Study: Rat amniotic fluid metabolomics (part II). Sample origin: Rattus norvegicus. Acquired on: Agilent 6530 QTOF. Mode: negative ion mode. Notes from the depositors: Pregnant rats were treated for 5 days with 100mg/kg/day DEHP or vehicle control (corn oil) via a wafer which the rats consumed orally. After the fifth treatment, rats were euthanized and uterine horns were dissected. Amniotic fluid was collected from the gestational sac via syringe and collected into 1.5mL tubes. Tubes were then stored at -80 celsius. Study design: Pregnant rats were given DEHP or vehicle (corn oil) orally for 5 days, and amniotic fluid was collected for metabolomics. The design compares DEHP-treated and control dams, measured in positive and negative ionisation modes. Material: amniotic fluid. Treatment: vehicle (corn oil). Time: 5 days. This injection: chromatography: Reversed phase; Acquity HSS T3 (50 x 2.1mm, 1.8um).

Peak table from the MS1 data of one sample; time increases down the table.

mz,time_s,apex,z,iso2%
247.170,1206,1.7e3,-,-
293.176,1206,2.8e3,1,-
275.166,1207,2.1e3,1,-
329.849,1207,1.1e3,-,-
779.365,1207,5.4e3,1,19
769.336,1207,3.7e3,1,40
275.164,1207,2.1e3,1,-
243.197,1208,1.0e3,-,-
500.290,1209,1.0e3,-,-
238.931,1210,1.2e3,-,-
437.289,1211,1.6e3,-,-
132.942,1211,1.5e3,-,-
304.913,1213,3.1e3,-,-
146.934,1214,1.2e3,-,-
382.206,1215,4.5e3,1,-
372.901,1215,1.6e3,-,-
136.892,1216,1.6e3,-,-
300.900,1217,1.2e3,-,-
257.820,1217,1.3e3,-,-
135.900,1218,1.0e3,-,-
178.959,1219,9.8e2,-,-
207.933,1220,1.0e3,-,-
301.181,1220,1.3e3,-,-
281.862,1221,9.7e2,-,-
235.858,1222,1.4e3,-,-
377.270,1222,1.3e3,-,-
265.851,1222,1.3e3,-,-
519.256,1222,1.0e3,-,-
224.563,1222,1.0e3,-,-
134.888,1222,2.9e3,-,-
316.946,1223,1.1e3,-,-
203.885,1223,1.0e3,-,-
397.223,1224,1.7e3,1,-
132.941,1224,1.3e3,-,-
165.895,1226,1.0e3,-,-
407.279,1227,1.9e3,1,-
219.847,1228,1.4e3,-,-
221.843,1229,1.0e3,-,-
243.196,1230,1.7e3,1,-
288.617,1230,1.2e3,-,-
